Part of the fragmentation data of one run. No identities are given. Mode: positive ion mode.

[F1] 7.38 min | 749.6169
(154.1101 65.2) (173.0995 59.8) (196.1244 63.0) (419.2433 73.9) (421.2649 68.5) (431.2686 59.8) (449.3405 84.8) (493.2369 66.3) (524.3624 79.3) (691.4786 70.6) (746.5173 75.0) (747.4849 88.0) (747.5109 100.0) (747.5273 66.3)

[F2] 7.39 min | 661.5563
(98.0375 26.4) (155.0374 26.8) (186.1269 26.8) (235.1310 39.1) (333.1737 48.6) (347.2202 44.5) (407.2353 33.6) (410.2654 35.9) (423.8531 28.2) (603.4425 26.8) (646.4615 25.9) (658.4451 60.9) (659.2627 26.4) (659.4459 100.0)

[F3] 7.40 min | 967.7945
(109.0972 27.5) (291.6828 32.1) (449.3235 84.4) (450.3190 49.1) (451.3339 42.2) (500.3802 30.3) (521.3118 30.7) (537.3933 27.1) (547.3750 30.3) (621.4427 38.1) (963.2944 28.9) (963.6250 33.0) (965.6317 71.6) (967.7937 100.0)

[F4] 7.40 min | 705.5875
(161.1320 42.7) (235.1341 33.7) (385.3062 31.7) (401.2333 32.7) (406.2288 38.7) (449.3246 36.2) (571.4070 30.7) (585.4413 39.7) (591.3967 43.2) (592.4242 31.2) (701.4600 33.2) (702.4603 48.8) (703.4674 100.0) (703.8900 32.7)

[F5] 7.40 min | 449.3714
(87.9581 90.2) (119.0863 72.1) (120.0887 80.3) (151.1182 72.1) (161.1251 85.3) (179.1321 83.6) (197.1256 72.1) (198.1544 93.4) (222.1933 85.3) (273.2569 85.3) (330.8188 83.6) (381.2924 73.8) (447.3022 85.3) (447.3384 100.0)

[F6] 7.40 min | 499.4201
(95.0520 41.3) (109.0785 45.2) (125.1019 42.9) (175.1095 47.6) (208.1100 59.5) (241.1393 44.5) (252.8739 56.3) (319.3640 47.6) (339.2878 41.3) (441.3528 50.8) (495.8404 100.0) (496.3455 76.2) (497.2784 57.9) (497.3595 65.1)

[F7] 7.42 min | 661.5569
(86.9593 49.6) (109.1199 57.0) (118.0359 64.4) (211.0935 66.1) (265.1346 66.1) (321.1570 49.6) (333.1699 57.8) (335.1779 59.5) (361.2264 75.2) (385.2299 52.1) (451.3580 61.2) (462.3069 48.8) (477.3230 51.2) (659.4550 100.0)

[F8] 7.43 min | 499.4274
(93.0655 46.1) (97.0973 52.9) (146.1010 60.8) (158.9626 49.0) (163.1479 48.0) (175.1461 53.9) (184.8846 52.0) (262.1489 48.0) (339.2809 76.5) (426.8258 47.1) (496.3400 100.0) (496.8332 53.9) (496.8456 49.0) (497.8270 51.0)

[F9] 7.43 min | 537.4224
(131.0743 24.7) (137.0371 25.2) (150.1368 27.3) (181.0853 28.3) (184.0705 24.7) (199.1378 24.7) (225.1161 25.7) (236.0433 24.7) (281.1378 42.4) (495.3499 28.3) (499.3544 32.8) (516.4010 26.8) (534.4053 42.4) (535.3763 100.0)

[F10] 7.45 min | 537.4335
(110.9303 56.9) (118.0596 42.2) (148.9573 43.1) (207.0094 41.4) (207.0953 63.8) (225.1145 44.8) (235.2312 44.8) (267.1635 50.0) (279.1155 42.2) (374.2112 45.7) (384.3340 50.0) (402.2645 48.3) (494.2879 44.8) (535.3601 100.0)

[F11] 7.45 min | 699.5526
(226.9448 22.7) (268.1687 22.1) (337.0975 24.4) (365.1461 23.1) (401.2299 93.8) (401.2906 29.6) (402.2348 34.1) (404.2466 22.7) (427.2357 24.7) (456.3692 29.2) (686.4565 23.7) (696.4431 65.3) (696.4545 27.9) (697.4731 100.0)

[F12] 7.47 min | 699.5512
(155.1064 24.6) (236.8474 18.0) (305.1263 20.6) (313.2817 29.6) (331.1909 25.5) (361.2279 19.4) (389.2279 18.0) (401.2239 100.0) (445.2401 37.7) (513.3913 19.1) (553.3621 17.1) (677.3955 17.7) (696.4846 29.6) (697.4659 89.2)

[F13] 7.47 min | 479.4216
(105.0695 10.1) (115.0712 9.5) (115.0947 11.7) (149.0351 11.9) (158.9964 9.1) (162.1183 9.3) (169.0809 9.1) (191.1024 8.9) (223.1292 100.0) (224.1313 31.9) (224.1655 13.2) (401.3041 9.1) (449.3143 10.1) (477.3476 20.4)

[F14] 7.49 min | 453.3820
(107.0868 49.4) (117.0699 52.6) (119.0852 55.2) (145.0980 100.0) (147.1161 51.9) (171.1178 46.8) (175.0828 38.5) (175.1565 56.4) (182.9094 37.2) (189.1657 48.1) (201.1738 42.3) (213.1647 49.4) (387.2477 55.8) (449.6608 38.5)

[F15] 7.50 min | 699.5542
(267.1520 18.8) (332.9917 17.9) (400.2290 20.7) (401.2296 100.0) (402.2327 33.2) (402.2767 29.5) (403.2216 21.3) (445.2377 21.9) (663.4470 18.5) (682.2068 21.6) (696.4608 53.3) (696.5180 33.6) (697.4677 70.9) (697.5688 20.1)

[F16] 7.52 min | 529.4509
(109.0998 52.0) (138.0655 50.0) (147.1474 68.7) (147.1836 49.0) (186.0912 50.0) (187.1424 53.1) (201.1209 55.2) (217.1823 53.1) (227.9384 54.1) (231.1378 54.1) (249.1130 85.4) (289.1845 56.2) (403.9732 63.5) (527.3981 100.0)

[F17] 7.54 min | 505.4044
(97.1003 45.4) (168.0919 40.3) (219.1267 42.0) (223.1332 100.0) (249.1113 95.8) (265.1359 55.5) (267.1602 68.9) (361.0236 46.2) (416.7993 41.2) (459.5396 46.2) (463.3242 50.4) (467.3005 48.7) (503.3353 53.0) (503.3719 60.5)

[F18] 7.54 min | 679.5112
(187.1098 34.7) (197.0774 35.7) (211.0950 42.4) (317.2134 35.7) (331.1633 43.4) (338.1203 33.2) (423.2035 45.9) (424.1961 38.8) (425.2361 40.3) (446.3863 33.7) (491.3324 60.7) (505.3484 51.0) (676.4599 40.3) (677.4723 100.0)

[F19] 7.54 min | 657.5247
(213.1147 50.0) (227.1301 95.5) (287.1413 45.5) (305.1577 51.9) (333.1647 69.5) (333.1889 41.6) (359.2123 40.3) (360.2193 49.3) (361.2643 41.6) (375.2120 52.6) (541.4114 100.0) (542.4144 42.8) (654.4890 40.3) (655.4534 66.9)

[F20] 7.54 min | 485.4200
(97.0690 65.6) (99.0895 53.8) (101.0619 71.0) (121.0602 50.6) (135.1325 55.9) (137.0067 50.6) (147.1113 50.6) (167.1065 79.6) (191.1123 89.3) (209.1215 50.6) (229.1426 95.7) (280.0398 53.8) (323.2413 55.9) (483.3561 100.0)

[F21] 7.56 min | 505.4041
(140.9898 34.1) (167.0339 34.8) (179.0704 52.2) (214.0085 33.3) (217.0797 33.3) (223.1310 54.4) (249.1087 100.0) (280.8256 39.1) (384.9501 37.0) (433.3286 58.0) (447.3866 34.8) (467.3132 44.2) (468.3627 34.8) (502.8972 34.8)

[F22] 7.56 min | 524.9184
(142.9383 65.9) (148.0945 30.2) (253.1500 33.5) (414.3263 30.8) (429.0425 33.0) (459.3366 31.3) (481.3261 33.0) (483.3426 93.4) (484.3478 40.1) (485.3626 43.9) (522.3545 33.0) (522.3942 43.4) (522.5370 31.3) (523.3632 100.0)

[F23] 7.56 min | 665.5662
(183.1030 31.5) (265.0937 28.0) (313.2716 46.5) (353.1997 47.9) (353.2315 73.8) (409.2564 32.5) (453.3537 24.1) (548.3607 24.5) (661.3450 33.6) (662.3629 98.6) (662.4355 62.6) (662.9375 41.6) (663.3615 66.4) (663.4730 100.0)

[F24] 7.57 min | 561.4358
(107.0976 19.8) (165.1247 19.4) (173.1332 21.2) (233.1162 26.7) (249.1102 100.0) (250.1139 22.2) (263.1537 29.9) (305.1392 24.0) (306.1411 21.9) (307.1893 38.5) (319.2530 20.8) (524.3713 26.0) (524.8565 30.9) (559.3920 46.2)

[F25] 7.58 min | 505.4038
(103.1212 43.4) (195.1069 37.3) (223.1381 40.0) (239.2579 32.0) (249.1199 58.0) (266.1143 37.3) (269.2082 32.7) (280.7924 32.0) (313.2634 32.7) (423.3770 34.0) (441.6765 36.7) (467.3629 47.3) (503.3775 100.0) (503.4452 39.3)

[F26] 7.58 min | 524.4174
(142.9471 93.5) (151.1176 39.8) (210.1270 44.2) (254.1550 38.4) (423.3893 40.6) (475.3830 46.4) (483.3625 50.7) (485.3761 68.9) (486.3939 55.8) (517.4921 45.6) (521.4023 80.4) (522.3580 44.2) (522.4072 100.0) (522.4366 82.6)

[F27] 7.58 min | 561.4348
(105.0737 22.6) (170.0858 22.6) (205.1323 22.6) (249.1239 86.7) (263.1728 24.4) (305.1460 91.0) (317.1920 31.2) (319.2015 23.9) (349.2960 25.6) (434.7413 23.9) (445.3115 32.5) (524.3704 33.8) (524.8923 29.5) (559.4252 100.0)

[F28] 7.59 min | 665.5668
(151.1128 21.5) (313.2880 50.0) (323.1994 29.2) (346.2291 24.6) (353.2459 100.0) (354.2428 26.5) (409.2727 41.5) (547.3857 27.3) (548.3892 24.6) (580.3114 21.2) (661.3801 32.7) (662.3901 44.6) (662.4979 36.2) (663.5001 90.0)

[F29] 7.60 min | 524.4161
(99.0507 34.9) (142.9459 64.0) (165.1761 31.4) (239.1297 43.0) (387.2732 32.0) (485.3886 44.2) (485.4559 32.6) (507.4446 33.7) (514.3937 35.5) (516.4162 31.4) (521.4050 100.0) (521.8760 36.1) (522.4092 64.0) (522.4407 94.8)

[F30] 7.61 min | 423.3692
(107.0904 66.7) (119.0895 75.8) (155.0914 74.2) (159.1208 71.2) (161.1024 75.8) (171.1326 75.8) (189.1782 75.8) (201.1851 74.2) (214.2341 74.2) (227.7752 100.0) (256.8856 60.6) (257.1980 62.1) (310.2474 63.6) (421.3162 57.6)

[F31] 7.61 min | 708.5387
(246.2319 11.2) (261.1196 15.7) (365.1530 52.2) (367.2718 10.5) (453.2739 13.9) (468.3550 10.3) (507.3932 13.8) (704.5378 27.4) (705.4175 100.0) (705.4995 49.0) (705.5128 47.3) (706.4200 72.1) (706.4790 17.6) (706.5131 22.6)

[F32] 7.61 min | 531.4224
(137.1017 46.9) (147.1207 38.1) (166.1000 40.7) (175.1566 46.9) (175.9078 38.1) (204.1850 39.8) (219.9681 44.2) (249.1264 74.4) (339.2712 44.2) (339.3005 38.1) (378.7821 39.0) (430.3256 39.8) (529.3761 100.0) (529.4068 81.4)

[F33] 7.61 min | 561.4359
(54.9152 36.4) (181.1313 43.4) (189.1782 45.0) (197.0927 41.9) (255.1390 45.7) (263.1782 61.2) (300.2900 41.1) (338.2939 37.2) (445.3113 56.6) (491.9268 38.8) (524.3788 39.5) (558.4145 48.8) (559.4130 100.0) (559.4765 39.5)

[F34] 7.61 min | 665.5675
(109.1034 31.0) (158.9651 20.9) (294.1946 22.8) (353.2420 41.4) (409.2784 44.8) (413.2540 24.6) (414.3867 20.9) (517.4018 21.6) (661.5015 37.3) (662.5000 42.9) (663.3873 22.8) (663.4674 100.0) (663.5012 75.0) (663.5959 35.4)

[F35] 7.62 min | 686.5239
(227.1253 54.7) (353.2318 52.0) (385.2440 49.3) (387.2114 48.6) (387.2527 46.6) (401.2325 55.4) (415.2683 60.8) (534.3853 52.7) (551.8330 44.6) (642.9306 44.6) (682.4941 50.0) (683.4788 100.0) (684.4802 61.5) (684.9528 90.5)

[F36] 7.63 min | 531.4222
(111.0413 61.4) (111.1251 50.0) (119.9969 63.6) (135.0469 54.6) (145.1061 51.1) (149.0592 55.7) (197.9832 55.7) (219.0942 50.0) (249.1003 48.9) (328.2766 53.4) (329.1996 48.9) (417.2783 56.8) (461.3088 52.3) (529.3873 100.0)

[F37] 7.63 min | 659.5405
(162.0549 52.1) (171.1166 49.6) (205.0826 51.3) (249.1399 53.0) (278.1130 50.4) (318.1792 67.5) (333.1743 51.3) (345.2254 50.4) (358.0335 59.8) (361.2296 63.3) (375.2008 49.6) (387.2539 100.0) (407.2344 53.0) (657.4651 82.9)

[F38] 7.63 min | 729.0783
(211.9046 33.2) (387.2454 55.1) (388.2486 39.8) (455.2300 31.6) (469.2477 43.4) (523.2213 35.2) (617.4332 32.1) (665.4889 31.6) (725.5002 36.2) (726.4620 47.4) (727.4773 100.0) (727.5211 60.2) (727.5659 83.2) (729.0842 31.6)

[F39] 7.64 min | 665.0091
(159.1267 17.6) (183.0681 16.7) (226.9457 17.8) (276.0178 16.4) (303.1978 22.9) (363.2145 19.3) (407.2419 23.8) (606.0376 16.7) (661.4550 25.3) (662.4681 44.0) (662.6942 17.8) (662.8324 21.4) (663.3801 16.7) (663.4639 100.0)

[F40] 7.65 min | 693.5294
(125.0970 32.5) (171.1021 23.4) (211.0963 82.4) (227.1301 47.3) (401.2379 36.1) (437.2146 57.2) (438.2157 21.3) (483.3657 42.4) (484.3784 22.4) (505.3506 100.0) (506.3500 43.9) (664.4384 34.0) (690.5013 37.7) (691.4926 95.1)

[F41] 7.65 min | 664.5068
(209.1233 30.3) (249.1158 24.7) (267.1503 23.3) (283.1243 21.4) (362.2524 37.3) (407.2432 38.4) (409.2490 36.2) (549.3826 26.2) (627.9097 22.1) (661.3331 22.5) (661.3815 38.4) (661.4794 100.0) (662.3593 23.6) (662.4525 40.6)

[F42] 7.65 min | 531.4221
(119.0859 52.1) (133.0964 54.3) (159.1315 66.0) (163.0792 50.0) (198.1454 54.3) (233.1222 51.1) (244.8864 53.2) (251.1242 52.1) (275.1562 50.0) (289.1371 44.7) (411.3566 45.8) (461.9040 54.3) (470.3961 44.7) (529.3903 100.0)

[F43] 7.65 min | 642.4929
(147.1112 29.1) (153.0551 30.1) (317.1764 100.0) (318.1751 31.0) (321.1424 31.0) (347.2176 43.4) (373.2038 35.5) (505.3822 29.6) (584.3849 58.1) (639.4473 87.2) (640.4251 30.6) (640.4388 40.4) (640.4608 84.8) (640.5051 48.8)

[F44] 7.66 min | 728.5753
(207.1266 39.9) (268.1718 39.2) (347.1849 39.9) (469.2478 82.3) (470.2408 48.1) (519.3554 44.3) (642.9359 63.3) (664.4404 100.0) (725.1341 40.5) (725.4926 83.6) (725.5557 41.8) (726.4510 70.9) (726.5129 74.1) (726.5867 46.2)

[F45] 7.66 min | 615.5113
(121.1060 50.7) (159.1167 37.5) (227.9173 38.9) (315.2295 41.2) (316.1552 36.8) (333.2420 37.5) (347.2248 66.1) (358.1652 37.5) (362.2335 35.3) (382.2238 33.8) (503.3325 34.6) (514.3689 36.8) (549.3580 33.8) (613.4147 100.0)

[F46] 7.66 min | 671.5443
(125.0943 36.7) (171.1001 52.1) (195.1020 47.9) (227.1286 100.0) (245.1323 39.3) (301.2170 34.2) (397.2264 34.2) (415.2287 36.7) (417.2184 35.2) (419.2399 76.5) (420.2447 30.6) (606.3998 31.1) (642.4078 52.1) (669.4525 93.4)

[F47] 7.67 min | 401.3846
(95.0860 50.4) (105.0713 47.1) (109.1034 35.7) (117.0725 38.6) (131.0845 65.5) (133.0972 48.5) (135.1170 40.8) (143.0842 59.2) (157.0980 47.1) (173.1323 47.1) (175.1117 61.8) (187.1490 47.8) (365.3206 44.1) (383.3257 100.0)

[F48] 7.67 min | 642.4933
(175.1108 20.1) (275.1593 17.4) (315.1562 20.7) (317.1718 100.0) (318.1736 30.0) (319.1852 29.8) (343.1887 32.5) (347.2183 24.9) (478.3128 19.6) (499.4691 17.7) (599.4350 26.6) (604.1638 22.5) (639.4557 55.8) (640.4348 19.3)

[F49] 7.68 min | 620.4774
(181.0797 18.0) (184.0945 15.9) (249.1452 17.5) (317.1717 18.0) (333.1947 16.9) (347.2148 45.4) (362.1933 25.3) (455.4135 19.1) (551.3615 19.4) (561.4457 22.3) (616.4513 16.7) (617.3410 20.7) (617.4373 100.0) (618.4261 75.0)

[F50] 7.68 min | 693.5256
(125.0942 42.6) (165.1297 19.7) (225.0741 18.6) (385.2375 19.9) (401.2343 32.5) (437.2236 24.6) (505.3529 34.7) (647.4617 20.8) (664.4422 23.2) (673.4429 22.4) (689.4679 31.7) (689.7160 21.0) (690.4791 45.6) (691.4931 100.0)

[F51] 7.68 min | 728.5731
(248.1364 41.0) (329.2455 93.7) (378.1331 41.7) (401.2271 53.5) (482.7853 40.3) (495.3623 42.4) (657.4673 44.5) (664.9584 50.0) (716.1124 41.7) (724.5001 41.0) (725.4977 61.1) (725.5792 54.9) (726.4620 45.1) (726.5078 100.0)

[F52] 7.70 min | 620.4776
(183.0662 12.8) (239.0863 12.8) (249.1084 13.8) (337.1861 12.4) (347.2204 34.7) (361.1968 14.8) (362.1954 17.0) (365.1545 19.0) (415.2785 17.8) (549.3749 16.8) (609.4000 12.2) (617.4397 100.0) (618.4399 57.7) (618.8925 13.6)

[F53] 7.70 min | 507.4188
(119.0945 34.0) (165.0939 34.0) (191.1213 41.0) (195.0963 62.5) (251.1308 60.4) (257.1599 36.8) (273.2659 34.0) (287.1656 34.0) (313.2709 55.5) (314.2802 35.4) (467.8073 34.7) (486.8352 35.4) (504.3801 32.6) (505.3561 100.0)

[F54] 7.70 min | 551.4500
(211.0947 44.0) (228.1423 16.1) (234.1890 16.5) (271.1596 17.4) (294.1765 17.1) (313.2341 19.0) (335.2522 17.7) (341.3007 20.6) (453.2941 17.4) (505.4642 19.3) (531.3676 19.3) (533.4000 17.1) (548.4037 21.2) (549.3771 100.0)

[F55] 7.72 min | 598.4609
(125.0637 38.0) (189.1689 34.4) (261.1485 100.0) (282.0630 35.0) (299.1770 34.4) (321.2359 43.0) (331.2156 34.4) (345.2054 84.7) (410.3660 38.0) (441.3248 39.3) (594.9249 35.0) (595.4067 48.5) (596.4078 40.5) (596.4449 38.0)

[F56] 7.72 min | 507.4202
(83.9555 25.2) (109.0615 22.9) (127.0440 22.9) (128.9698 29.4) (195.1001 21.5) (207.1608 22.4) (223.1272 23.8) (249.1460 39.7) (273.0160 23.8) (313.2723 27.6) (319.1958 28.5) (461.3395 20.1) (504.4497 22.4) (505.3515 100.0)

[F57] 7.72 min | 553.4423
(211.0942 2.2) (267.1241 3.6) (341.3037 4.9) (342.3092 2.5) (415.2758 2.4) (506.0544 2.2) (550.3768 8.5) (550.4238 4.4) (550.6209 3.0) (550.8430 3.7) (551.3904 100.0)

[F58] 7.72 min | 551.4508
(163.0003 11.4) (209.0811 11.2) (211.0953 28.5) (256.1500 10.1) (267.1174 15.9) (270.1715 10.9) (315.1691 11.6) (327.2146 11.4) (341.3033 21.9) (399.2942 10.9) (458.8145 10.3) (533.3743 14.0) (548.4006 16.1) (549.3743 100.0)

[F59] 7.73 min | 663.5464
(209.1001 24.4) (211.0938 23.5) (351.1785 36.5) (351.2133 27.9) (361.2303 34.3) (405.2292 30.8) (407.2402 45.1) (409.2201 21.6) (455.3738 22.5) (506.3655 23.2) (659.4728 28.9) (660.4591 45.7) (660.9467 22.5) (661.4625 100.0)

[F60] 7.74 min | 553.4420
(211.1023 5.4) (267.1375 5.1) (341.3228 4.0) (550.4005 6.8) (551.4175 100.0)

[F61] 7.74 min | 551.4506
(50.9954 13.6) (187.1428 13.4) (208.1477 13.1) (211.1019 13.1) (267.1337 19.7) (274.1537 13.4) (345.7513 13.1) (349.2841 15.3) (444.3250 13.4) (450.3816 13.1) (486.3798 20.4) (488.6893 17.0) (506.6554 12.6) (549.3997 100.0)

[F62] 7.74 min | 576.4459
(171.9448 12.9) (233.1313 15.3) (283.8860 13.3) (293.1522 13.3) (301.1894 15.4) (317.1893 35.3) (319.1693 14.9) (319.1962 15.8) (321.1840 18.0) (507.3962 16.0) (537.3748 14.9) (573.4332 100.0) (574.4100 36.2) (574.4379 39.4)

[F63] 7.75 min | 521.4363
(160.1038 20.5) (173.1072 22.8) (209.1204 39.1) (227.1359 21.4) (236.1027 20.9) (249.1545 23.7) (252.8812 21.4) (257.2485 22.8) (287.1385 20.5) (335.2424 28.4) (447.0496 21.9) (455.2663 22.3) (455.3626 26.1) (519.3931 100.0)

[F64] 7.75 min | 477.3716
(107.0532 16.8) (109.0695 10.7) (153.0625 30.1) (154.0667 15.2) (171.0699 11.1) (193.0705 11.7) (236.1394 10.9) (305.1888 24.2) (306.1935 10.7) (365.2138 22.5) (366.2138 17.4) (418.3162 12.3) (475.3783 21.1) (477.3747 100.0)

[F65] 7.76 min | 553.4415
(341.3555 6.6) (489.4246 7.2) (550.4517 7.6) (551.4689 100.0)

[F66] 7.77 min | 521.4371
(105.0865 16.3) (119.1002 15.9) (123.0939 15.3) (123.1336 17.5) (169.1298 15.9) (207.1322 17.8) (209.1388 31.5) (211.1615 15.6) (272.1739 18.4) (328.0407 15.3) (453.3987 14.1) (453.9540 17.2) (456.4233 14.4) (519.4380 100.0)

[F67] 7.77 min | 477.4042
(107.0979 57.0) (135.0239 56.0) (171.0985 46.0) (219.1318 62.0) (266.1868 46.0) (277.2068 51.0) (284.2069 48.0) (305.2142 52.0) (310.0300 48.0) (335.2767 49.0) (363.2795 50.0) (365.2447 59.0) (475.4088 99.0) (475.4328 100.0)

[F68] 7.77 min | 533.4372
(159.1511 36.7) (195.1219 49.3) (231.1696 31.3) (245.1536 30.0) (249.1416 31.3) (275.2006 32.0) (278.1811 58.0) (365.2684 40.7) (463.4305 34.7) (465.4319 30.0) (491.4373 30.0) (491.7724 32.7) (515.4409 32.7) (531.4365 100.0)

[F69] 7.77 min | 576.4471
(249.1451 26.4) (264.2210 19.4) (271.3068 19.4) (305.0186 31.9) (317.1758 20.1) (317.2147 46.2) (317.2609 29.8) (318.2206 27.4) (319.1938 26.0) (319.2241 34.7) (321.2119 26.0) (322.2101 29.2) (573.4874 74.3) (574.4922 100.0)

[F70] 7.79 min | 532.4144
(109.0856 52.8) (109.1189 59.5) (233.1223 67.9) (249.1637 74.6) (251.1638 90.6) (275.1760 84.0) (277.1882 100.0) (277.2358 67.9) (279.2073 75.5) (333.2666 82.1) (349.3393 60.4) (471.4790 55.7) (529.4880 88.7) (530.4995 81.2)

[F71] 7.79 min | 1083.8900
(287.2654 67.9) (329.3319 66.7) (344.3652 66.7) (404.9868 64.1) (449.3675 67.9) (463.3743 78.2) (493.5248 65.4) (538.4307 66.7) (547.5204 74.4) (585.4793 66.7) (679.6736 69.2) (699.5656 69.2) (1080.9437 80.8) (1081.9596 100.0)

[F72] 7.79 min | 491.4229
(58.8932 6.9) (109.0856 7.1) (113.0847 6.4) (130.0958 6.5) (217.1223 7.5) (217.1638 6.9) (223.1711 6.3) (233.1630 7.2) (234.8654 7.8) (235.1738 100.0) (236.1764 30.7) (388.1054 6.8) (429.4051 10.9) (489.4382 15.9)

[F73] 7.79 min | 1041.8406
(72.0611 42.3) (226.9958 100.0) (269.2184 47.7) (335.2382 43.1) (362.9971 51.5) (573.5266 56.2) (575.5088 61.5) (577.5021 66.2) (617.0024 43.8) (722.1314 47.7) (1038.8988 63.1) (1039.8218 54.6) (1039.8827 71.5) (1039.9447 60.0)

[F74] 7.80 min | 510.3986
(97.0847 27.3) (153.0855 25.8) (169.0986 27.8) (181.1182 43.3) (192.1116 26.3) (195.1973 35.6) (319.3041 27.3) (321.2937 27.3) (407.3822 26.8) (441.4061 33.0) (467.4283 96.4) (468.4376 36.6) (506.0802 36.6) (507.4662 100.0)

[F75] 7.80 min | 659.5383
(267.2049 100.0) (268.2028 58.6) (269.1939 51.0) (317.2294 72.0) (351.3506 42.7) (359.2777 56.1) (360.2875 46.5) (401.3053 39.5) (403.3225 87.3) (405.2890 60.5) (503.4262 46.5) (599.5364 72.0) (656.5818 72.0) (657.5912 68.2)

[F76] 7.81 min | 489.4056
(115.0902 5.4) (125.8799 5.0) (161.1316 6.3) (161.1771 5.8) (220.8218 6.1) (233.1583 100.0) (234.1624 15.9) (235.1768 28.2) (236.1788 5.8) (379.3218 7.5) (423.4102 5.6) (473.4449 5.0) (487.4319 6.6) (487.4619 11.3)

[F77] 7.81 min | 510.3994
(137.0832 16.9) (179.1035 18.7) (208.1736 18.7) (225.1623 15.4) (231.1447 17.8) (298.2838 15.4) (425.9553 15.4) (467.4387 100.0) (468.4353 59.8) (469.4482 18.7) (507.4549 34.2) (508.4406 26.0) (508.4703 39.6) (508.5007 23.3)

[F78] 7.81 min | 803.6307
(189.0539 3.9) (233.1637 4.3) (301.1963 23.8) (302.2011 3.1) (389.2470 3.9) (413.3426 100.0) (414.3468 27.1) (415.3463 7.1) (501.3777 2.7) (799.6575 6.0) (799.6902 2.8) (799.7737 3.3) (800.6907 3.9) (801.7158 9.8)

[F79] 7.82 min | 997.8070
(233.1626 77.7) (234.1613 68.4) (391.3192 56.2) (489.4363 70.0) (512.3819 61.5) (519.4500 61.5) (533.4803 100.0) (534.4855 56.2) (534.5055 53.8) (535.5075 51.5) (537.4631 87.7) (539.5444 65.4) (699.6066 49.2) (995.9121 54.6)

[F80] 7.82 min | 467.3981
(135.1042 47.9) (165.1602 93.0) (175.1440 56.4) (255.9970 50.7) (267.2321 52.1) (315.0404 67.6) (387.8946 59.2) (403.3204 57.7) (421.3585 50.7) (423.3775 54.9) (447.4354 53.5) (449.3220 56.4) (465.4253 87.4) (465.4538 100.0)

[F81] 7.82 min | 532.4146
(249.1594 49.4) (261.1936 41.1) (345.3038 45.2) (383.4000 40.5) (384.4064 43.5) (410.8075 36.3) (463.4171 51.2) (486.4471 41.1) (489.4230 100.0) (491.4779 41.7) (495.3822 63.7) (496.4105 41.1) (529.4807 45.2) (530.4879 40.5)

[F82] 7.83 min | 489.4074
(107.0994 2.9) (123.0951 3.3) (167.1240 3.0) (175.1281 3.5) (215.1063 3.2) (227.1676 2.9) (233.1362 100.0) (234.1422 23.4) (235.1472 7.0) (239.1242 4.4) (265.1703 3.1) (479.2890 3.0) (487.4029 4.7) (487.4137 4.6)

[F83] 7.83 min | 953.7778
(184.9141 9.0) (233.1362 100.0) (234.1408 19.1) (429.3366 10.3) (433.2987 9.5) (477.3949 13.2) (483.3939 8.1) (489.3989 76.6) (490.4005 32.6) (491.4156 11.7) (517.4332 8.0) (535.3353 8.0) (889.6924 7.8) (950.6880 11.4)

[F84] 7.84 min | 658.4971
(228.1618 15.7) (246.1761 20.2) (275.1713 20.0) (292.1842 24.9) (317.2010 35.6) (377.2392 14.8) (401.2643 20.0) (403.2827 19.7) (486.3248 35.6) (538.4427 15.7) (598.4708 19.3) (599.5016 22.9) (655.5147 21.5) (658.4883 100.0)

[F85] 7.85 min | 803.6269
(158.9820 59.0) (233.1373 51.0) (393.2857 30.5) (413.2955 35.2) (421.3661 47.3) (489.3869 35.6) (491.3943 28.0) (501.3253 34.3) (519.3406 31.0) (647.4990 28.0) (735.6284 28.0) (801.6164 100.0) (801.7154 28.9) (803.6266 92.0)

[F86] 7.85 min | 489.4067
(73.0881 6.4) (119.0860 8.0) (185.8607 5.3) (233.0812 7.5) (233.1151 100.0) (234.1180 22.6) (234.1680 7.2) (235.1296 9.7) (252.1318 5.4) (287.1490 5.2) (314.2312 5.9) (346.0129 5.3) (448.7000 5.2) (469.3489 5.3)

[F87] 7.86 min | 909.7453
(161.0641 35.1) (477.3671 44.6) (589.4398 47.6) (611.3911 48.8) (615.4240 55.3) (615.4630 35.7) (753.4541 41.1) (905.6573 57.7) (906.6179 36.3) (907.5218 39.3) (907.5988 68.4) (907.6431 100.0) (907.6909 40.5) (908.2363 38.7)

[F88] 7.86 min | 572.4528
(175.1136 58.1) (202.1214 100.0) (220.1383 61.3) (248.1287 92.0) (249.1279 53.7) (266.1407 40.3) (317.1727 81.2) (318.1764 46.8) (400.2468 74.2) (460.2637 69.9) (461.2673 36.5) (512.3635 73.6) (513.3829 35.5) (569.4564 37.6)

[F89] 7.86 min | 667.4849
(105.0700 7.8) (315.1674 7.6) (353.2303 7.6) (407.2332 8.2) (409.2618 10.9) (599.4275 100.0) (600.4276 26.4) (601.4337 10.6) (603.3777 7.3) (621.4072 17.5) (623.4155 9.3) (664.4803 12.8) (665.4910 54.9) (667.4852 11.4)

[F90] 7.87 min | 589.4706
(113.0536 15.4) (129.9837 15.1) (168.0710 18.5) (220.1169 18.0) (235.1265 14.5) (295.1497 15.7) (315.1548 33.1) (333.1675 100.0) (334.1687 53.3) (335.1838 21.4) (347.1939 14.5) (406.2266 16.0) (586.4263 15.1) (587.4061 34.5)

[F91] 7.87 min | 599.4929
(228.7708 30.0) (233.1649 29.0) (235.1305 29.0) (261.1469 35.8) (285.2349 28.4) (307.1441 27.9) (317.1750 100.0) (318.1787 38.4) (319.2003 39.0) (320.1864 35.8) (333.1913 30.0) (341.1990 27.4) (345.2097 42.1) (524.6030 27.4)

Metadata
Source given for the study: LapTop
MS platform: maXis
Study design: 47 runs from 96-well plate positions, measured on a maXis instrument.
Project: LapTop v2
Accession: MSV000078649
